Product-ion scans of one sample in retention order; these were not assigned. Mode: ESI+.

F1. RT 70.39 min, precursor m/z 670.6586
M/Z	652.7210	653.5799	654.5211	385.3406	452.7609	573.5811	451.5321	425.4416	509.4828	635.6264	536.0574	480.6713	467.5237	587.5197	256.2954	424.4972	392.1744	551.7332	530.5781	489.5692	312.3074	611.5662	608.7346	279.2460	340.2555	420.4103	559.1772	613.5660	207.0845	280.1901	601.1378	624.6096	588.6000	369.2798	634.4552	367.4232
RA	100.0	75.7	63.7	55.6	41.7	39.6	38.0	29.0	25.9	23.8	23.3	22.5	20.7	19.3	17.9	17.7	16.5	16.3	15.9	15.5	15.4	14.3	13.5	13.5	13.5	13.1	13.0	12.9	11.9	11.9	11.7	11.7	10.8	10.7	10.7	9.9

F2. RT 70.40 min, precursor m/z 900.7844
M/Z	645.4818	573.5065	883.7825	351.2807	554.5356	553.5563	551.5269	601.6536	555.5471	623.5923	626.5921	600.4913	552.5750	883.0435	627.6153	603.6028	865.8104	602.5869	646.2297	625.5124	605.6232
RA	100.0	55.5	43.8	13.1	12.8	8.9	8.4	7.0	5.6	5.1	4.5	4.4	4.4	4.0	3.7	3.5	3.3	2.7	2.3	2.2	2.1

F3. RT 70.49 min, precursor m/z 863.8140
M/Z	582.5688	551.5536	611.2028	443.4767	841.2416	533.5864	846.0677	800.2677	846.7627	209.0319	702.4816	301.0340	345.4044	807.6292	820.3193	489.3563	854.9220	725.5538	861.7416
RA	100.0	79.9	76.1	73.1	71.3	65.9	56.2	54.4	47.1	47.0	43.1	40.6	39.0	38.7	30.6	29.2	26.4	18.1	17.6

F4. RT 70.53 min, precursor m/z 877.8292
M/Z	621.5522	573.5223	622.5028	574.6039	551.6506	327.2677	599.7139	328.2271
RA	100.0	54.6	45.9	18.5	5.4	4.1	2.7	2.2

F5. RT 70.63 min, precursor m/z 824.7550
M/Z	551.5298	550.5054	553.5703	552.5558	525.5344	524.5077	579.5417	578.5825	807.8506	549.4830	523.5830	577.7456	806.7900	522.6379	565.6390	644.7498	538.5537	564.6066
RA	100.0	72.8	60.4	54.1	38.6	35.0	33.3	25.3	24.4	23.2	15.3	7.6	5.6	3.6	3.0	2.3	2.1	2.0

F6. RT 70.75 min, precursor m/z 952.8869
M/Z	935.8402	649.6622	669.6010	935.0364	679.7375	578.5973	627.7777	605.6732	653.5929	678.6884	579.7155	893.0707	652.7072	934.0619	651.5685	917.9038	629.6321	603.5440	625.6027	631.7634	905.6506	604.6405	630.7015	576.6206	606.6580	648.9493	936.4990	875.6438	670.3378	535.6707	916.6559	507.5586	881.1339	894.9301	628.5551	867.8719
RA	100.0	60.2	38.5	29.4	11.5	11.0	10.5	9.8	9.0	8.9	8.9	7.6	7.5	7.4	7.3	6.9	6.4	5.7	5.6	5.2	4.6	4.4	4.2	4.1	3.8	3.7	3.7	3.6	3.5	3.5	3.5	3.4	3.4	3.4	3.1	3.0

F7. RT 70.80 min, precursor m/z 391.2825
M/Z	279.1656	148.9265	113.1474	261.1141	167.0415	373.2677	251.0305	374.2303	357.1344	349.1262
RA	100.0	61.8	19.3	16.9	12.3	11.4	3.3	2.8	2.8	2.4

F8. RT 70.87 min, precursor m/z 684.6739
M/Z	430.1552	429.0513	481.5784	667.5956	453.4845	668.7268	270.1785	452.4939	424.4808	269.2461	466.4754	439.5187	342.1136	242.2365	480.5753	356.1213	355.0544	255.3202	241.0911	298.2686	666.6758	627.4229	284.1453	479.5449	628.9389	271.2951	423.4325	649.5695	256.1867	541.4930	297.2769	451.5188	299.3676	511.3178	446.1920	425.3767
RA	100.0	59.6	48.6	46.0	45.7	37.2	36.1	32.3	24.6	21.1	19.6	18.5	17.1	16.5	15.5	14.5	13.9	11.8	11.7	11.1	11.0	9.4	9.3	9.3	9.0	8.4	7.9	7.5	7.1	7.0	7.0	6.9	6.0	6.0	5.3	5.2

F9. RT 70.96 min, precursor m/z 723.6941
M/Z	681.4285	364.2551	706.6039	361.3810	600.7161	626.5004	599.8047	682.1683	331.0160	583.5659	625.5438	679.6671	666.4667	569.5144	424.3599	664.4869	688.2944	597.6807	284.2849	715.5103	663.4695	511.4033	452.6681	677.6910	661.2982	642.8053	459.3191	579.6928	454.2620	647.8049	665.6880	584.9119	426.3949	696.8525	592.3997	689.6801
RA	100.0	83.6	76.6	30.2	22.1	20.2	18.0	16.1	12.1	10.7	10.3	9.3	8.9	8.3	8.0	7.8	7.6	6.4	6.4	5.8	5.8	5.8	5.8	5.2	5.0	4.9	4.9	4.8	4.3	4.2	4.1	4.0	3.8	3.8	3.4	3.4

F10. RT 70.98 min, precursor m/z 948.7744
M/Z	930.8792	603.5759	931.8138	627.5679	912.7906	763.6086	535.5348	507.5533	913.6527	815.7278	911.7758	889.1010	930.0775	341.3833	649.5358	521.4762	939.0155	921.3141	623.3625	919.9910	437.5149	861.4844	892.8398	479.4437	451.4032	866.9915	888.1393	573.6127	465.3863	794.6520	804.3875	563.5433	691.8182	599.7889	885.0677	562.2281
RA	100.0	70.6	64.0	51.3	45.8	30.2	25.1	23.7	23.4	23.2	21.3	21.2	21.2	20.2	19.5	18.3	17.5	17.3	15.8	15.2	14.8	14.7	14.5	14.5	13.3	11.8	11.5	10.6	10.2	9.8	9.7	9.0	9.0	8.4	8.3	8.3

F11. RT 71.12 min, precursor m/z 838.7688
M/Z	184.0729	565.5090	773.5403	564.5049	838.7589	95.0854	538.4882	539.4938	579.5161	578.5268	821.7482	551.4985	109.1006	552.5071	553.5064	537.4815	566.5176	567.5254	653.5599	761.5113	314.2744	97.1009	170.8482	464.2715	121.0998	316.3136	470.0361	104.9673	592.5582	690.0882
RA	100.0	15.4	13.1	11.2	9.8	9.5	8.2	7.3	6.2	6.0	5.3	5.1	4.9	4.4	4.2	3.7	3.3	3.1	2.9	2.7	2.6	2.5	2.4	2.4	2.3	2.2	2.1	2.1	2.0	2.0

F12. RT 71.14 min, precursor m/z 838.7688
M/Z	565.5631	821.7944	653.6390	564.5944	567.6158	538.5706	579.6639	539.5417	553.6050	566.6331	551.5853	578.7251	537.5651	552.6891	820.9736	791.6210	822.8845	563.5643	550.5203	593.6072	607.6064	780.6731	761.7131	779.7756	452.5027	756.6844	424.4392	184.0826	621.8776	508.7165	592.7097	691.8866	755.8231	652.6292	524.5967	663.6254
RA	100.0	76.7	69.8	69.1	66.8	61.2	59.1	56.8	50.8	48.0	46.3	45.8	42.4	34.0	22.3	21.8	18.4	16.0	15.2	11.4	11.3	11.2	11.2	11.0	8.9	8.8	8.6	8.3	7.6	7.6	7.4	7.1	7.0	6.9	6.3	6.3

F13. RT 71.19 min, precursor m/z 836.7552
M/Z	712.7230	552.3749	333.0890	563.5376	508.1260	577.6746	777.0938	567.1757	738.5623	818.9066	551.4918	799.9092	442.9737
RA	100.0	81.2	63.4	58.4	49.3	46.6	43.2	37.6	35.4	22.6	22.3	18.8	8.2

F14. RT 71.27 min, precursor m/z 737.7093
M/Z	184.0729	185.0765	186.0771	187.0806	95.0853	630.2589	124.9988	472.8683	365.4248	319.2004	112.8854	552.9688	157.2036	365.8704	574.7797	340.1426	454.0657	398.1591	716.2356	144.1019	716.1445
RA	100.0	38.9	25.4	4.4	3.8	2.7	2.7	2.6	2.6	2.6	2.5	2.4	2.3	2.3	2.3	2.3	2.3	2.2	2.2	2.1	2.0

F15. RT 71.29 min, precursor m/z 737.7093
M/Z	720.7119	719.6534	639.5515	661.3917	403.4278	184.0877	695.7052	709.4224	186.0903	679.5601	640.6683	485.5372	718.8182	544.6355	697.2850	721.5205	663.4882	169.1109	637.9086	570.7821	529.2756	654.7288	532.3986	432.9527	333.2963	500.2986	371.2986	558.8887	596.5002	624.2978	620.5838	321.2307	345.3627	314.3685	560.5906	553.6045
RA	100.0	63.0	39.8	29.0	20.4	19.1	18.8	12.8	12.0	11.9	11.6	11.2	11.1	10.9	10.8	10.8	10.4	9.9	9.7	9.6	9.6	9.5	9.5	9.4	9.2	9.0	8.7	8.6	8.5	8.5	8.4	8.2	7.8	7.7	7.5	7.2

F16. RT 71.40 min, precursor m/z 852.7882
M/Z	579.5499	578.5466	553.5455	552.5791	551.5845	577.5735	835.7802	580.5779	550.5538
RA	100.0	79.2	60.9	60.2	21.6	21.4	18.5	2.7	2.4

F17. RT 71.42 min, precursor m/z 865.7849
M/Z	782.3978	519.5397	863.3990	518.2767	522.2969	437.4554	553.6261	822.8138	465.7180	488.5214	466.3646	342.3683	507.6765	536.6589	479.3314	845.1387	477.3762	623.6053	728.7944	534.6512	847.9371	511.7081	341.3105	361.3127	452.4961	480.3730
RA	100.0	85.5	73.2	71.9	68.9	57.1	54.7	48.6	45.6	43.3	41.9	37.4	36.0	34.5	33.5	31.6	31.5	29.3	23.3	21.9	21.7	13.4	13.1	12.3	12.0	11.6

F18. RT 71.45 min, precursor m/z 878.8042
M/Z	579.5594	578.5396	605.5693	577.5508	604.6061	861.8257	603.5998	861.2036	606.6626
RA	100.0	88.8	35.7	27.3	26.1	25.4	7.8	3.9	2.1

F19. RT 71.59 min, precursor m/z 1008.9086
M/Z	479.5422	991.2338	507.5100	992.9149	451.5406	623.6002	992.1263	539.4797	595.6025	926.8723	567.5289	903.8118	763.8101	749.7678	735.6667	875.7817	805.7504	693.7385	677.6630	948.9301	553.4722	889.9554	990.2209	791.7344	833.8883	819.7921	777.8883	581.6764	861.9393	297.1475	423.4090	946.1119	493.6888	651.5941	609.6501	949.8890
RA	100.0	88.5	78.9	71.6	63.8	58.2	55.7	52.6	52.3	51.6	49.7	46.2	44.1	43.7	39.2	38.1	37.6	36.4	29.5	29.3	28.2	27.3	25.1	24.6	24.3	24.3	23.2	23.0	22.7	21.5	21.5	20.2	20.0	19.2	18.6	17.6

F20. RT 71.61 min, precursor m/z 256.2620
M/Z	238.1969	239.0961	196.2269	214.1615	210.1188	137.1554	192.2351	198.0453	124.1610	181.0442	229.2145	221.1989	182.1687	156.0993	170.1762	88.1127	183.0451	150.0993	155.1633	210.9675	174.1992	194.0149	145.0965	228.0719	199.1900
RA	100.0	77.7	15.7	15.6	15.1	12.2	9.3	8.0	7.2	6.3	5.8	5.3	5.2	5.2	5.1	4.7	4.6	4.6	4.2	3.7	3.5	3.0	2.9	2.8	2.3

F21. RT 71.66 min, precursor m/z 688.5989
M/Z	644.9336	645.8687	598.3254	349.3544	652.6494	260.2579	505.4653	406.4917	434.3336	671.6230	490.4497	450.0525	670.7375	491.3850	617.6273	632.7150	350.3416	418.4873	474.9352	282.2485
RA	100.0	96.5	62.3	62.2	59.5	42.5	39.2	36.8	33.5	31.6	30.6	29.8	24.0	23.6	23.4	22.1	22.1	18.1	17.8	15.2

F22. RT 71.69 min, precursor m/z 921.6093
M/Z	547.5985	529.5799	903.9429	904.8143	639.6310	861.5719	615.6030	340.0965	616.6516	617.5673	902.8756	892.9702	637.7029	622.7031	651.4807	775.7522	883.8834	371.1769	630.6230	665.7357	477.5043	807.7621	823.2854	279.3318	433.4412	781.7292	789.2904	809.7327	894.1350	780.2292	653.7267	888.8964	591.6936	779.5267	650.6608	600.3163
RA	100.0	74.9	40.5	33.2	13.5	12.4	12.3	10.0	9.3	8.7	8.1	7.6	7.2	7.1	6.9	6.9	6.7	6.4	6.1	6.0	6.0	5.9	5.9	5.8	5.6	5.6	5.6	5.5	5.3	5.3	5.1	5.0	5.0	4.9	4.8	4.8

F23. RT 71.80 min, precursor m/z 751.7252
M/Z	733.5789	361.2457	581.6240	654.6794	627.5338	583.3384	653.5056	494.6733	694.6729	392.2939	709.8346	364.4066	722.8716	691.5349	693.7449	628.7433	734.2946	417.3130	341.2746	301.3428	667.7410	570.4609	428.3625	677.3638
RA	100.0	86.8	84.1	53.1	51.3	45.2	44.7	41.2	40.6	37.8	37.6	35.3	35.3	35.1	32.8	32.6	32.0	28.2	26.5	26.5	23.8	21.7	21.2	18.4

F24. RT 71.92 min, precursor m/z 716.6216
M/Z	452.4807	282.2784	265.2525	247.2398	109.1009	451.5039	97.1010	444.4521	630.4718	260.3263	187.0231	346.1256	404.4089	224.8557	667.2158	128.1058	526.2929	170.9700	458.8687	214.8905
RA	100.0	45.7	13.9	9.0	5.4	5.1	5.0	3.3	3.2	3.2	3.1	3.1	3.1	3.0	2.9	2.9	2.8	2.8	2.8	2.5

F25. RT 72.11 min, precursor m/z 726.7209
M/Z	481.5043	452.4190	480.4844	453.4447	312.2610	284.2113	311.2638	424.4304	283.2120	340.2930	709.5726	467.5654	509.5917	425.3821	466.4731	313.2723	479.5568	451.4282	339.3331	423.3859	508.5682	708.6328	438.4918	494.5843	285.3119	298.2949	326.2598	341.3229	297.2687	256.2169	368.4176	465.4920	364.2786	255.2473	396.4150	411.4897
RA	100.0	98.6	87.3	84.2	64.0	49.7	44.5	42.4	41.5	33.0	29.5	29.2	28.2	28.0	27.1	23.4	23.3	23.2	20.7	20.1	19.3	19.1	17.2	16.6	16.0	15.7	14.0	13.9	13.4	11.0	10.9	10.5	10.0	9.0	9.0	8.9

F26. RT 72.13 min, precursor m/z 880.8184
M/Z	579.5802	581.5352	580.5453	578.5825	607.5699	606.5712	863.8796	577.5320	605.5748	552.5363	553.5529	863.0576	551.5486
RA	100.0	84.3	78.1	71.6	60.2	47.5	22.4	19.5	12.1	11.1	8.9	3.7	3.7

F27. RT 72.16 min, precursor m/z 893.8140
M/Z	522.5378	641.3254	479.5848	562.0148	876.8162	876.0361	508.7535	619.5917	480.7941	511.5150	817.4949	507.1726	851.7092	438.4008	875.0293	835.4235	423.4448	341.2284	437.3365	452.3605	594.7230	711.4534	219.1131	658.5451	525.2315	326.2699	509.6220	809.6587	535.6901	628.6441	759.5746	410.3586	636.7523	451.6791	536.5640
RA	100.0	90.7	58.8	55.8	50.9	46.3	39.9	39.4	38.2	37.6	37.0	36.8	33.4	32.4	31.5	29.0	28.0	27.7	22.7	22.7	21.4	20.5	18.1	18.1	16.1	15.8	14.9	14.7	13.7	12.1	11.5	10.8	9.8	9.1	7.5

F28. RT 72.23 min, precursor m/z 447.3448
M/Z	289.0844	141.0844	307.2751	429.3583	149.1090	287.8924	430.4905
RA	100.0	59.0	30.6	6.6	3.9	3.6	2.9

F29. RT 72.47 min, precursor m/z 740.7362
M/Z	481.4962	480.4901	599.5381	452.4848	453.4613	298.2582	424.4388	354.3118	326.3012	297.2299	425.4366	325.2856	508.5508	509.5481	466.4846	479.5282	495.6046	467.5315	451.4577	353.3282	327.2539	723.5995	722.7682	355.3505	299.2487	423.5001	311.3647	438.5352	312.3192	368.3613	269.2833	439.5000	494.5965	340.3763	339.3819	396.4596
RA	100.0	81.8	64.4	62.9	59.6	41.5	40.5	38.9	38.6	36.7	34.7	31.5	30.4	26.2	25.1	25.0	23.4	22.3	22.1	22.1	21.2	21.1	20.2	19.6	17.3	16.9	15.5	15.3	13.5	13.3	11.6	10.6	10.0	9.8	9.6	9.6

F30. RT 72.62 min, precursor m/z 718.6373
M/Z	577.5172	184.0727	284.2943	452.4822	351.2300	133.0854	95.0854	109.1011	448.9872	535.3967	111.1167	97.1013	678.3188	180.7931	169.8986	239.1862	215.8219	513.2933	524.1106	552.5668	267.2676	339.2725
RA	100.0	80.9	35.1	27.4	13.3	8.6	5.9	4.8	4.6	4.5	4.4	4.3	4.1	4.1	4.1	3.9	3.8	3.7	3.7	3.7	3.5	3.4

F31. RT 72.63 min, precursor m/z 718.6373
M/Z	700.6980	452.4328	701.4886	593.3109	665.2845	634.4507	668.8193	683.7056	712.2906	579.4359	577.5215	476.1571	675.7235	702.4839	546.6346	351.3567	431.4778	630.7191	266.0966	661.3663	685.9946	672.6824	240.2369	284.1142	336.1514	265.2729	339.3168
RA	100.0	87.2	37.4	37.4	23.8	21.6	21.3	19.8	17.0	16.7	12.3	11.4	11.1	10.2	9.3	9.2	8.8	8.3	7.8	7.5	7.2	7.0	6.7	6.5	6.5	5.4	5.2

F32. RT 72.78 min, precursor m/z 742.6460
M/Z	734.6447	630.6746	724.6620	723.6445	684.8054	672.6392	728.9009	706.9200	681.9435	714.8459	587.7811	696.5957	725.3956	580.5732
RA	100.0	74.7	59.3	48.7	43.3	39.5	37.6	36.3	31.4	29.8	28.8	26.6	25.7	20.8

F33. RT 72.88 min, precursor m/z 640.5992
M/Z	622.6075	444.4150	584.6849	567.6597	208.8645	402.2909	568.3854	293.8236	605.8644	468.2919	535.1098	338.1883
RA	100.0	73.6	51.8	43.5	31.7	29.9	20.5	19.1	19.1	14.9	12.0	10.9

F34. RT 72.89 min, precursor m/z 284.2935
M/Z	266.2296	248.2039	267.2234	249.2455	172.1129	200.0599	230.2435	125.1447	165.0890	109.1477	182.1825	143.0819	254.1755	128.0055	136.1765	184.1690	238.1742	101.1216	192.9987	252.1955	158.1488	142.1653	151.0531	189.0462	240.0901	150.0488	136.9567	111.0367	154.0210	74.0703	125.9886	134.9157	215.0420	157.1698
RA	100.0	92.8	85.9	52.3	23.8	18.3	17.9	11.9	9.6	9.5	9.1	8.5	8.0	8.0	7.6	7.3	6.6	6.2	6.0	5.8	5.2	5.1	5.1	4.8	4.6	4.6	4.4	4.4	4.3	3.5	3.4	2.9	2.7	2.6

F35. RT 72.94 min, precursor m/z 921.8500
M/Z	904.9248	905.9844	838.7867	622.7612	903.8219	536.6438	662.6315	649.6560	637.6573	648.6086	593.6519	620.6639	650.6983	578.5518	676.7363	538.4444	617.4565	509.3370	508.3506	886.6693	551.4683	621.6440	635.8958	747.5497	296.1024	563.8539	634.8207	675.7135	664.1117	678.7825	594.6152	535.4884	313.2987	651.8877	439.4666	606.6575
RA	100.0	43.7	42.1	27.5	26.2	25.4	24.2	22.1	19.6	19.6	19.1	17.5	15.1	14.7	14.1	13.3	12.0	11.4	11.1	11.0	10.8	10.4	10.1	9.8	9.7	9.5	9.4	9.1	9.1	9.0	8.9	8.4	8.1	8.0	7.4	7.4

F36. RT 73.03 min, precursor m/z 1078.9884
M/Z	1061.0178	1035.1071	1019.7837	1062.2653	639.8348	961.2089	1048.1250	601.1765	880.2037	829.0005	461.4123	407.3077	306.1722	1017.1498	996.2921	1044.6924	833.5225	571.5623	799.8065	816.7992	1033.1593	1049.2701	1029.9418	799.1782	507.7465	1051.3986	1015.1494	1077.2087	1038.9133	979.6641	985.4349	809.0829	946.1599	551.7959	310.1768	474.3787
RA	100.0	51.6	27.8	18.8	16.5	16.5	16.3	16.2	16.0	15.5	15.3	15.2	13.7	12.7	11.8	11.6	11.3	10.8	10.8	10.7	9.5	9.4	9.3	8.4	7.9	7.4	7.2	6.8	6.1	6.0	5.4	5.1	3.8	3.6	3.3	3.2

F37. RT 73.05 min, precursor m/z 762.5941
M/Z	184.0125	745.8323	185.0196	577.5032	744.6232	621.5916	186.0591	663.5624	378.3094
RA	100.0	15.0	8.8	7.1	6.8	3.5	3.3	3.1	2.8

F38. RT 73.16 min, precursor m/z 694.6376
M/Z	675.7148	640.4251	631.5715	438.2722	639.6927	570.6135	484.4966	322.2533	667.6735	536.3625	676.4928	658.0470	395.1396	567.7558	562.3726	684.7503	533.6737
RA	100.0	59.6	52.6	35.3	33.1	30.1	29.1	26.2	24.8	24.5	23.7	22.2	20.1	18.9	16.3	11.2	7.6

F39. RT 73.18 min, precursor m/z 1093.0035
M/Z	1075.1115	1046.1758	1057.1982	785.2941	1076.1006	679.5880	1058.3907	521.4943	1074.3223	1035.8898	1063.1375	1055.9518	1035.2802	1033.8575	917.9954	1066.1362	1033.0295	781.7444	421.1331	623.6801	353.2792	777.8682	425.3495	762.3069	1048.4088
RA	100.0	36.6	28.4	26.3	22.1	14.8	14.4	13.0	11.5	10.7	9.8	8.9	8.4	8.4	7.8	7.8	6.3	6.2	5.8	5.6	5.5	5.1	4.4	3.3	2.7

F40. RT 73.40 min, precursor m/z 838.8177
M/Z	184.0727	773.5322	539.7659	800.5352	226.9164	699.0756	405.7217	637.9711	334.9149	104.9096	133.0900	808.5819	282.7312	688.0582	135.8567	128.9756	115.0584
RA	100.0	10.5	6.7	6.3	6.2	6.1	6.1	5.8	5.7	5.6	5.6	5.6	5.4	5.2	5.1	4.8	4.7

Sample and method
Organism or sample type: Mus musculus
MS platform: LTQ Orbitrap Velos
Sample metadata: extract: MPLEx chloroform/methanol, lipid phase; material: brain cortex; treatment: mock (PBS); strain: C57BL/6J; method: LC-MS/MS lipidomics, positive mode, C18 150 mm; time: 1 days
Study: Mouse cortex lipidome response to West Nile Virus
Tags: omics, lipidomics, WNV
